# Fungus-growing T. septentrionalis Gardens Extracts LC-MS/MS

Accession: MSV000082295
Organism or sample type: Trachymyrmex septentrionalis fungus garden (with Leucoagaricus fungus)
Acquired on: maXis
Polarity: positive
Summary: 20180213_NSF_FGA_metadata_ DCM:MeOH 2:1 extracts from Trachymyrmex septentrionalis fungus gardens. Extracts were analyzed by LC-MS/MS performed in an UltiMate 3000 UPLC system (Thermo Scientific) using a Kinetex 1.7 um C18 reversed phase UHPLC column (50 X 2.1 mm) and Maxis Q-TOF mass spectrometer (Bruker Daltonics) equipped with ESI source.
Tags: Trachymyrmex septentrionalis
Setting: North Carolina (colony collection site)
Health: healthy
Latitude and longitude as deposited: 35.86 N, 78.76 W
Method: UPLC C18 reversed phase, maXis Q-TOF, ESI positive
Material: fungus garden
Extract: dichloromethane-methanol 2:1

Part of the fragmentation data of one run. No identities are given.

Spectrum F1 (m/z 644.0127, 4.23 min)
(133.0867, 20); (175.0965, 16); (177.1070, 21); (181.1028, 12); (265.0761, 18); (315.1704, 14); (426.9477, 16); (435.9835, 12); (602.0276, 100); (644.0079, 52)

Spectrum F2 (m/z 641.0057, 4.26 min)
(133.0827, 71); (146.0930, 42); (168.0876, 41); (265.1625, 36); (539.9904, 68); (582.0189, 41); (602.0237, 100); (603.0233, 38); (604.0165, 36); (623.3159, 37)

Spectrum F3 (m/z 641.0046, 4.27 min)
(102.0633, 20); (133.1064, 26); (177.1116, 40); (243.1445, 22); (261.1281, 19); (285.1411, 20); (320.0003, 19); (352.1861, 19); (602.0203, 100); (641.0046, 52)

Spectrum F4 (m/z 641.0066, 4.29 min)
(113.0521, 10); (169.0100, 11); (172.1145, 12); (192.9628, 10); (238.1135, 10); (309.0026, 11); (455.9644, 12); (464.1125, 12); (518.0081, 14); (602.0206, 100)

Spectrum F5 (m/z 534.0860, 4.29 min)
(102.0733, 22); (133.0874, 100); (152.0622, 19); (155.1142, 19); (159.1065, 22); (166.0941, 19); (177.1171, 56); (221.1285, 37); (234.1957, 18); (262.1240, 36)

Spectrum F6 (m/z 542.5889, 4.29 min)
(102.0662, 44); (113.0624, 20); (131.0693, 24); (133.0836, 100); (147.1016, 17); (164.1024, 17); (177.1145, 73); (221.1427, 21); (424.4816, 20); (481.2681, 19)

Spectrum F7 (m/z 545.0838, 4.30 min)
(99.0453, 17); (102.0687, 35); (111.0784, 25); (113.0593, 15); (133.0862, 100); (146.0922, 23); (177.1147, 38); (189.0148, 13); (380.0659, 14); (484.2976, 14)

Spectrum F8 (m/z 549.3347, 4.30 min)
(100.9951, 21); (102.0668, 24); (133.0857, 100); (164.1135, 17); (177.1155, 65); (182.0567, 17); (199.1028, 18); (207.0417, 19); (271.0890, 18); (283.2044, 17)

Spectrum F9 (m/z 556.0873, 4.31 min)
(102.0815, 19); (133.0845, 100); (138.1292, 17); (152.0562, 18); (155.1215, 17); (166.0966, 17); (177.1098, 71); (178.1118, 16); (240.1118, 17); (265.1673, 21)

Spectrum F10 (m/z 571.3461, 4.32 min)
(133.0874, 100); (166.0887, 21); (177.1148, 44); (196.0885, 16); (210.1210, 15); (221.1381, 17); (375.2008, 25); (394.2223, 16); (415.2692, 17); (537.2942, 15)

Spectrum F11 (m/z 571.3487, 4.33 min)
(102.0728, 47); (124.0795, 31); (133.0870, 100); (175.1000, 25); (177.1168, 73); (178.1166, 30); (183.1177, 21); (221.1452, 43); (326.2051, 21); (353.0947, 24)

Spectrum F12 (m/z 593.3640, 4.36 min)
(124.0841, 44); (133.0851, 100); (146.0958, 16); (155.1024, 14); (168.0970, 21); (177.1125, 43); (178.1208, 18); (210.1280, 15); (221.1397, 24); (349.1846, 20)

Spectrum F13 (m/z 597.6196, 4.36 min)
(130.0467, 16); (133.0828, 100); (146.0933, 21); (166.0850, 16); (169.0097, 16); (177.1115, 48); (188.0983, 22); (211.0696, 15); (222.1507, 17); (283.1604, 22)

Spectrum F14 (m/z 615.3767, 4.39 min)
(117.0978, 10); (124.0806, 10); (133.0897, 100); (177.1095, 56); (185.0928, 11); (221.1371, 21); (327.2016, 10); (393.2133, 18); (437.2313, 11); (482.2486, 11)

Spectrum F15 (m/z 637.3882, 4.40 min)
(102.0698, 17); (124.0835, 44); (131.0690, 15); (133.0860, 100); (134.0977, 12); (175.0925, 12); (177.1160, 47); (196.0860, 13); (221.1394, 13); (353.2153, 14)

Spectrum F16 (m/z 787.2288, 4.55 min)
(102.0715, 17); (117.0949, 15); (133.0883, 100); (134.0920, 15); (166.0960, 17); (177.1119, 75); (221.1333, 22); (283.1828, 15); (397.1814, 17); (713.8666, 16)

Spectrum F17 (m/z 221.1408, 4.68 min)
(134.9562, 32); (149.1321, 37); (179.1033, 37); (190.9929, 33); (194.9973, 40); (195.0275, 16); (197.0615, 28); (207.0345, 100); (209.0185, 32); (219.1833, 17)

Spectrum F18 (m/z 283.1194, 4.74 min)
(98.0718, 11); (109.0610, 12); (119.0485, 100); (120.0501, 31); (149.1355, 18); (150.1390, 11); (167.9967, 27); (224.0243, 11); (225.1554, 24); (236.2025, 21)

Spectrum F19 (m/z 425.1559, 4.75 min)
(101.0639, 14); (167.0021, 20); (204.9311, 21); (223.0921, 16); (250.1255, 17); (267.0918, 20); (295.1852, 21); (343.0085, 14); (349.9823, 17); (425.1539, 100)

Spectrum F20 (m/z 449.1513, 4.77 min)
(133.0608, 15); (154.0298, 15); (169.0854, 18); (175.0691, 15); (205.0412, 22); (225.1948, 46); (337.0170, 52); (338.0346, 33); (341.2851, 16); (393.0848, 100)

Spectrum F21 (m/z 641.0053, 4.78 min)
(144.0728, 15); (146.0972, 27); (199.1410, 26); (267.0820, 16); (318.9896, 16); (331.1747, 17); (405.2572, 15); (425.1924, 18); (601.9201, 15); (602.0319, 100)

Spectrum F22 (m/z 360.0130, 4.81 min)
(147.0635, 10); (149.0846, 10); (162.1310, 100); (163.1377, 9); (198.1437, 8); (233.1281, 8); (282.1664, 11); (288.0475, 9); (301.1786, 8); (335.6769, 8)

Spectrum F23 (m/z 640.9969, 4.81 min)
(131.0708, 71); (133.0938, 48); (145.0161, 29); (162.1298, 31); (230.0614, 29); (330.8540, 34); (363.1748, 44); (405.1646, 33); (416.9781, 32); (602.0168, 100)

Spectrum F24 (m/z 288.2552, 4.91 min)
(142.1611, 5); (224.1849, 5); (224.2400, 100); (225.2483, 14); (228.2424, 5); (240.2332, 13); (241.2412, 69); (242.2461, 17); (270.2474, 11); (271.2471, 9)

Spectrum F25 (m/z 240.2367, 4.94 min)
(95.0906, 39); (96.0777, 42); (110.1157, 35); (124.0226, 32); (137.1038, 41); (137.1222, 44); (155.0575, 52); (165.1679, 35); (178.1248, 43); (183.1801, 100)

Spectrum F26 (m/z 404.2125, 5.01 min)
(105.0682, 100); (111.0406, 17); (117.9651, 10); (119.0362, 10); (121.0652, 67); (123.0859, 16); (126.0533, 10); (144.0648, 14); (147.0710, 17); (322.2392, 15)

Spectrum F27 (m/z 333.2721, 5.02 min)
(109.0857, 14); (143.0623, 14); (159.0488, 15); (166.9681, 12); (183.1784, 11); (192.9011, 11); (240.2128, 20); (240.2418, 100); (241.2326, 13); (250.9269, 17)

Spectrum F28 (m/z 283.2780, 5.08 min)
(183.1961, 6); (214.2198, 12); (240.2334, 54); (240.2866, 5); (241.2341, 4); (254.2564, 100); (255.2484, 16)

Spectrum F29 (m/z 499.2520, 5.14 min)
(132.0848, 56); (133.0879, 60); (153.0291, 81); (201.1266, 61); (214.8299, 62); (239.0462, 58); (243.0895, 55); (260.1689, 60); (306.8805, 55); (410.7042, 100)

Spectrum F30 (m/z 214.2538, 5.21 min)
(107.0865, 10); (131.9205, 14); (131.9354, 12); (140.0042, 7); (166.0805, 7); (173.0882, 7); (179.0454, 8); (181.9825, 8); (214.2560, 100)

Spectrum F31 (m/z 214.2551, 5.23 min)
(97.9920, 6); (132.8991, 8); (153.9775, 5); (212.1460, 7); (214.2543, 100)

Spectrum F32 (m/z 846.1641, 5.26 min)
(196.9792, 13); (225.1322, 17); (247.9436, 8); (259.9551, 8); (277.0485, 7); (369.1980, 10); (598.3024, 9); (644.0133, 100); (645.0109, 21); (795.3988, 8)

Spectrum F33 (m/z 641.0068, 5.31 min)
(121.9946, 21); (323.0611, 23); (358.8405, 20); (398.6720, 20); (409.1854, 31); (410.1623, 30); (410.1872, 22); (453.1943, 24); (602.0164, 100); (641.0072, 33)

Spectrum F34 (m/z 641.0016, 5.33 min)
(99.9921, 28); (155.1004, 30); (166.0992, 27); (221.1263, 24); (345.0854, 22); (352.0857, 22); (409.1825, 49); (410.1667, 27); (602.0223, 100); (603.0710, 24)

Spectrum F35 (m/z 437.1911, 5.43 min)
(172.0320, 4); (241.1166, 4); (310.0775, 3); (322.1635, 5); (354.1839, 4); (356.9115, 4); (359.0538, 3); (392.2394, 4); (435.2643, 4); (437.1923, 100)

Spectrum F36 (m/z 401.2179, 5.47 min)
(101.0596, 20); (111.0434, 17); (115.9668, 16); (129.0585, 13); (136.9306, 15); (155.0706, 100); (173.0824, 60); (174.0805, 13); (241.1271, 11); (401.2129, 12)

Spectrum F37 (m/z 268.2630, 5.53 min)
(109.0702, 10); (137.1280, 11); (169.9771, 10); (196.0637, 8); (197.9797, 9); (224.1292, 4); (226.1043, 8); (236.0617, 9); (238.0668, 12); (268.2624, 100)

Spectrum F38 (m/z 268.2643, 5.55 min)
(109.0965, 8); (113.1273, 7); (169.0043, 8); (169.9842, 6); (176.1272, 8); (196.0571, 7); (209.9032, 10); (211.2052, 13); (224.1206, 7); (268.2604, 100)

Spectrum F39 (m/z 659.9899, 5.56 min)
(112.9952, 19); (176.1439, 14); (212.0215, 16); (268.2634, 100); (269.2748, 19); (298.2160, 14); (329.3233, 41); (330.3377, 16); (568.0087, 15); (602.2576, 14)

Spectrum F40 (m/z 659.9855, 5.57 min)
(133.0911, 17); (268.2676, 100); (269.2623, 47); (329.3124, 50); (330.3079, 20); (331.2344, 19); (377.2550, 19); (429.1919, 18); (542.2750, 28); (601.9908, 19)

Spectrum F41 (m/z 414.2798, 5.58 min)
(116.0714, 11); (131.0009, 11); (153.0909, 11); (209.1268, 16); (210.1414, 12); (237.1290, 100); (238.1384, 14); (267.1583, 11); (285.8352, 12); (315.1819, 23)

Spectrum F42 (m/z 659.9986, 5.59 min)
(222.9522, 20); (233.1449, 13); (268.2635, 100); (269.2648, 32); (290.2329, 16); (329.3234, 30); (330.3258, 18); (365.2102, 14); (602.0269, 13); (640.9877, 14)

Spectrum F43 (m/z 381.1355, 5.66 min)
(149.0490, 85); (150.0424, 61); (156.9496, 59); (181.0824, 68); (205.0718, 54); (261.0816, 71); (270.9791, 57); (281.2072, 100); (303.1111, 67); (331.2086, 99)

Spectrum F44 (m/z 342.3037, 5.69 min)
(105.0584, 13); (140.1390, 16); (157.0629, 16); (167.9598, 14); (167.9986, 14); (248.0218, 12); (250.0200, 18); (264.0895, 13); (282.2766, 100); (283.2758, 27)

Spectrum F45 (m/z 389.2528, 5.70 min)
(169.1034, 61); (174.1073, 51); (190.9637, 43); (215.0891, 40); (215.1311, 100); (259.0969, 42); (273.0650, 37); (308.2054, 50); (313.7866, 36); (387.1839, 56)

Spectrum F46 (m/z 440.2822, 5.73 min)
(136.9222, 14); (155.0195, 12); (190.9508, 11); (268.2668, 30); (299.2009, 20); (299.2494, 100); (300.2403, 23); (319.1256, 16); (355.0963, 11); (355.1458, 10)

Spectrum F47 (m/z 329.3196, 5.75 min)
(134.0954, 4); (139.9017, 4); (147.0450, 5); (193.1897, 4); (199.0684, 4); (228.1145, 4); (268.2103, 5); (268.2635, 100); (269.2646, 20); (270.2722, 10)

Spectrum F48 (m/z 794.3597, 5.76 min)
(264.1747, 9); (292.1925, 13); (352.2222, 10); (433.2380, 8); (674.3182, 12); (697.2570, 8); (734.3467, 22); (735.2510, 9); (735.3315, 9); (794.3667, 100)

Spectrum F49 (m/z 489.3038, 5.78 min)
(97.0626, 35); (101.0655, 28); (111.0455, 100); (112.0494, 23); (115.0769, 51); (129.0547, 61); (143.0730, 52); (161.0842, 33); (229.1499, 32); (285.1487, 24)

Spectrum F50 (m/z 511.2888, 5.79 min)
(139.0766, 2); (167.9879, 2); (183.0828, 2); (222.9596, 3); (281.1687, 2); (284.9298, 2); (351.2043, 2); (372.2204, 2); (424.2451, 2); (511.2836, 100)

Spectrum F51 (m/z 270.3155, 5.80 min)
(109.0966, 4); (115.0114, 5); (158.1862, 34); (159.1986, 8); (160.1221, 4); (214.0887, 5); (233.1136, 4); (241.2313, 5); (268.1637, 5); (270.3191, 100)

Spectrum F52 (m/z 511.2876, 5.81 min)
(169.0882, 94); (176.9806, 88); (180.2265, 86); (202.1196, 88); (210.8491, 94); (230.8737, 99); (262.1342, 100); (325.2798, 89); (371.8395, 99); (412.9192, 89)

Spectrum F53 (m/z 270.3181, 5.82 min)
(109.1142, 5); (127.1185, 6); (152.0710, 8); (158.1886, 43); (159.1961, 6); (197.1344, 6); (201.0121, 6); (214.0876, 6); (268.1194, 6); (270.3160, 100)

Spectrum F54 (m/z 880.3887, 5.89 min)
(169.0794, 19); (325.2956, 9); (385.0479, 11); (397.7408, 9); (406.7967, 14); (760.2358, 11); (820.3531, 25); (820.4150, 18); (821.3762, 19); (880.3942, 100)

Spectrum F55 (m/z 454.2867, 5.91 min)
(100.1147, 15); (119.0520, 16); (124.0061, 18); (129.0599, 17); (241.1269, 20); (254.2457, 15); (282.2769, 29); (313.2770, 72); (353.2557, 100); (355.2327, 27)

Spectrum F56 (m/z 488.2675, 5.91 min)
(95.0872, 12); (131.0299, 14); (194.9998, 22); (195.0249, 15); (325.2630, 34); (326.2896, 16); (365.2776, 15); (427.2473, 23); (445.2150, 100); (446.2099, 28)

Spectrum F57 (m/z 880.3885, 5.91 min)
(182.1217, 33); (263.1266, 28); (393.1526, 51); (443.7910, 29); (580.2812, 40); (590.3623, 29); (820.3218, 36); (820.3868, 100); (820.4698, 46); (821.3795, 33)

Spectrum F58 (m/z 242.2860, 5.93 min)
(109.1100, 62); (123.1093, 61); (143.0893, 34); (158.0229, 55); (159.1207, 48); (160.1004, 100); (175.0559, 49); (184.9995, 80); (208.0244, 32)

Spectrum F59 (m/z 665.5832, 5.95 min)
(115.0898, 14); (183.1282, 18); (332.6808, 11); (352.2519, 11); (369.3116, 26); (565.2576, 11); (621.8931, 17); (621.9640, 43); (622.0272, 100); (623.0501, 26)

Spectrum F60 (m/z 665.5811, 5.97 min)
(115.0816, 12); (115.1040, 19); (540.0247, 14); (540.0881, 14); (558.0266, 13); (621.9608, 49); (622.0179, 100); (622.9838, 14); (623.0647, 13); (663.4380, 13)

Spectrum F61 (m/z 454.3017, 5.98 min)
(95.0933, 7); (98.9893, 10); (155.0190, 7); (282.2561, 8); (282.2838, 24); (283.2605, 7); (313.2260, 24); (313.2743, 100); (314.2738, 20); (394.1746, 7)

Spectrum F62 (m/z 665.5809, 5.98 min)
(104.9831, 10); (115.0885, 16); (162.1308, 10); (351.3240, 20); (369.3419, 15); (477.9600, 10); (481.4148, 10); (558.0156, 11); (622.0434, 100); (623.0724, 25)

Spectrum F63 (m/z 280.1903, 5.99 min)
(137.0965, 5); (150.0892, 6); (195.0843, 7); (224.1233, 100); (225.1266, 12)

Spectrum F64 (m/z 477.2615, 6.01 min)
(131.9855, 19); (146.0371, 24); (176.9833, 22); (313.2507, 18); (313.2870, 24); (331.2121, 21); (339.2943, 100); (353.2627, 19); (437.1054, 18); (437.1849, 19)

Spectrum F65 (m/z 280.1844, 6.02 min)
(109.0985, 6); (110.0780, 6); (110.0952, 7); (123.0580, 7); (150.0823, 13); (182.1364, 6); (195.0622, 11); (195.0809, 13); (224.1295, 100); (225.1314, 19)

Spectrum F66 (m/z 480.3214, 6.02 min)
(95.0779, 11); (97.0967, 12); (109.0948, 12); (125.1013, 10); (135.1146, 14); (149.1298, 10); (339.2895, 100); (339.3217, 44); (340.2895, 22); (477.2414, 12)

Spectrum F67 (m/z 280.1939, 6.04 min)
(163.0675, 23); (167.0769, 48); (167.0997, 38); (177.0777, 19); (178.0867, 22); (194.0778, 27); (195.0682, 20); (195.0886, 24); (224.1048, 24); (224.1372, 100)

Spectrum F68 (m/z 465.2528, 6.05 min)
(107.0470, 84); (135.1094, 59); (160.1008, 58); (271.2779, 48); (292.1402, 52); (294.2446, 58); (313.3123, 66); (367.2999, 76); (385.2895, 100); (418.0515, 55)

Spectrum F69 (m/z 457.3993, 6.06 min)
(116.0755, 64); (136.9247, 86); (154.9338, 23); (158.0833, 100); (172.9448, 36); (208.9572, 25); (351.1572, 32); (369.1777, 35); (398.3324, 69); (399.3319, 24)

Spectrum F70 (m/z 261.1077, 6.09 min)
(129.0699, 19); (146.1000, 17); (151.0228, 100); (151.0420, 49); (154.9434, 15); (159.0837, 17); (166.9933, 34); (176.1026, 16); (179.0234, 59); (220.1140, 15)

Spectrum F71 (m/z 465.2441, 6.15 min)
(95.0898, 27); (97.1065, 19); (149.1233, 16); (247.1287, 16); (253.2653, 18); (271.2748, 31); (302.2389, 17); (325.2575, 18); (327.2866, 31); (385.2998, 100)

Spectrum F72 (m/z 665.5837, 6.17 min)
(115.0887, 52); (236.1799, 22); (264.1806, 24); (333.2974, 20); (351.2981, 27); (352.2712, 31); (352.3198, 29); (369.2867, 26); (622.0031, 100); (622.1008, 29)

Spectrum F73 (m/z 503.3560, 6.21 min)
(158.0990, 6); (183.1897, 7); (212.0555, 5); (279.1714, 5); (330.2587, 4); (339.2972, 6); (385.1828, 4); (435.0232, 5); (449.0196, 5); (503.3632, 100)

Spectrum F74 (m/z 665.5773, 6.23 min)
(115.0881, 30); (116.0763, 16); (306.2793, 7); (351.3073, 7); (352.2926, 16); (369.3153, 20); (370.3232, 8); (622.0330, 100); (623.0319, 9); (663.3258, 21)

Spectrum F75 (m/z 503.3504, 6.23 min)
(118.0522, 67); (207.0076, 65); (220.9706, 100); (273.0180, 76); (301.1449, 70); (340.3293, 69); (365.1595, 73); (415.1749, 69); (445.8329, 61); (451.3788, 66)

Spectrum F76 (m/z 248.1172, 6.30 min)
(101.0553, 9); (123.0063, 16); (141.0184, 11); (157.0538, 11); (159.0293, 14); (166.9986, 37); (167.0599, 9); (185.0146, 100); (203.0198, 28); (221.0346, 33)

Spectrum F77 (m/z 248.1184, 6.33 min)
(103.0548, 48); (123.0877, 35); (124.0851, 36); (167.0012, 89); (182.9732, 43); (185.0138, 100); (193.0763, 53); (203.0169, 40); (205.0118, 32); (221.0386, 70)

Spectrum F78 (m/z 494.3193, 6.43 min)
(98.9864, 35); (99.0791, 23); (155.0267, 25); (189.1083, 29); (198.2142, 26); (238.1968, 25); (322.1664, 30); (353.2611, 88); (353.3246, 100); (415.3098, 23)

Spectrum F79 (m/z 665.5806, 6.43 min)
(115.0910, 30); (237.2042, 34); (333.2661, 26); (333.3081, 26); (351.2826, 36); (352.2536, 25); (365.1350, 24); (369.2908, 52); (369.3246, 30); (621.9966, 100)

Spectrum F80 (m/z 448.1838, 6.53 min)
(107.0912, 19); (131.1012, 15); (185.1073, 11); (213.1311, 13); (239.1092, 14); (252.1965, 13); (324.2228, 14); (385.3231, 10); (404.1844, 100); (405.1948, 26)

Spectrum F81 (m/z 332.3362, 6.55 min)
(132.0110, 9); (175.1221, 11); (205.1191, 8); (209.0916, 9); (240.2321, 17); (240.2705, 96); (241.2825, 16); (269.2507, 11); (286.2635, 8); (332.3406, 100)

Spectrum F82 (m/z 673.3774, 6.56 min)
(111.0470, 80); (129.0596, 33); (155.0705, 82); (173.0818, 100); (211.1420, 28); (217.1051, 26); (255.1564, 49); (273.1915, 16); (401.2028, 43); (445.2624, 25)

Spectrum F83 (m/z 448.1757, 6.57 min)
(119.0667, 9); (175.0668, 8); (180.1668, 7); (211.0488, 7); (218.0950, 7); (232.0322, 10); (404.1812, 100); (404.4155, 7); (405.1867, 44); (448.1792, 38)

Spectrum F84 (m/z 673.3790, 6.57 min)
(111.0488, 26); (129.0539, 47); (155.0749, 100); (173.0804, 100); (211.1367, 34); (217.1136, 24); (255.1624, 36); (401.1793, 24); (401.2181, 23); (673.3777, 33)

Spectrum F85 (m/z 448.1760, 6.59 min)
(138.0981, 15); (165.0946, 18); (178.9925, 15); (212.1631, 17); (232.0581, 17); (291.2460, 16); (404.1729, 100); (404.2068, 97); (405.1401, 24); (405.2012, 44)

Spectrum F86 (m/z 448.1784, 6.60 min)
(147.1183, 5); (171.0809, 5); (231.9998, 6); (232.0340, 10); (281.2493, 6); (369.2758, 5); (404.1812, 39); (405.1817, 16); (406.1860, 5); (448.1802, 100)

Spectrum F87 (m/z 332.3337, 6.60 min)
(136.0998, 9); (158.1357, 7); (171.0227, 7); (197.1147, 6); (240.1959, 7); (240.2797, 100); (241.2720, 26); (248.0549, 7); (269.2760, 8); (272.8728, 8)

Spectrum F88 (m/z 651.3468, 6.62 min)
(133.0726, 11); (142.1426, 12); (225.1052, 9); (371.3029, 9); (382.9911, 9); (398.1670, 11); (479.2379, 13); (531.2569, 10); (609.3376, 9); (651.3450, 100)

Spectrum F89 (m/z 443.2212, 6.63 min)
(100.0449, 22); (155.0211, 100); (157.0119, 18); (173.1185, 15); (210.0515, 29); (272.0524, 26); (273.0591, 18); (301.1987, 15); (382.2048, 34); (384.2844, 14)

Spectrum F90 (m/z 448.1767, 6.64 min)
(131.0821, 2); (173.1310, 16); (185.1415, 2); (232.0452, 3); (300.0565, 4); (369.3007, 2); (404.1782, 37); (405.1900, 9); (406.1791, 3); (448.1736, 100)

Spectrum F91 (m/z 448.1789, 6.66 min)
(173.1413, 17); (232.0453, 6); (255.2174, 7); (300.0506, 8); (369.2937, 6); (404.1255, 9); (404.1914, 41); (405.1801, 9); (405.2132, 12); (448.1841, 100)

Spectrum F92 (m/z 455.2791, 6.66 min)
(107.1172, 76); (119.0689, 68); (121.1013, 70); (159.0065, 59); (173.1264, 76); (190.1647, 62); (339.1826, 78); (358.1156, 88); (393.1904, 100); (453.7694, 66)

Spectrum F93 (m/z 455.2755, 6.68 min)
(117.1017, 12); (121.1013, 10); (139.0197, 12); (151.0683, 12); (159.1113, 10); (184.0339, 10); (218.1477, 11); (339.1492, 10); (396.2671, 10); (455.2768, 100)

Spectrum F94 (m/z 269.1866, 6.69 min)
(95.0824, 24); (108.0855, 19); (130.1534, 17); (171.0760, 70); (172.0816, 44); (185.1370, 23); (208.0976, 17); (211.1044, 48); (213.1273, 100); (227.1338, 45)

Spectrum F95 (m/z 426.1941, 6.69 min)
(119.0742, 22); (127.1462, 10); (132.0743, 15); (155.0209, 100); (156.0206, 20); (184.0502, 13); (211.0830, 10); (272.0682, 13); (357.1976, 12); (394.2220, 10)

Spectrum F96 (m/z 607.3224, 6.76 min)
(133.0898, 22); (186.1504, 20); (198.1292, 16); (245.0784, 44); (283.2513, 32); (315.1562, 100); (315.2238, 18); (326.1543, 16); (407.8833, 19); (605.4196, 78)

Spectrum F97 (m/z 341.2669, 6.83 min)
(105.0498, 16); (150.0491, 11); (161.1451, 16); (175.1018, 15); (175.1182, 14); (180.0705, 13); (191.1416, 100); (192.0715, 10); (237.0238, 12); (341.2651, 93)

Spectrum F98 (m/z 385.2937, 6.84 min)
(202.1068, 5); (272.1384, 6); (303.1700, 5); (317.1838, 6); (324.3229, 21); (325.3245, 16); (331.1738, 6); (341.1592, 6); (359.1440, 5); (385.2902, 100)

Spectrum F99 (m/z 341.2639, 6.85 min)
(97.1284, 20); (107.0463, 19); (117.0719, 25); (167.9998, 27); (191.1375, 100); (191.1605, 58); (192.1474, 23); (273.1618, 20); (313.2231, 18); (325.2063, 24)

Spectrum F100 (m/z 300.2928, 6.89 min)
(95.0847, 18); (109.1039, 14); (117.0726, 11); (145.0477, 6); (145.0679, 19); (159.1240, 9); (223.1138, 5); (282.2838, 95); (283.2701, 100); (284.2695, 22)
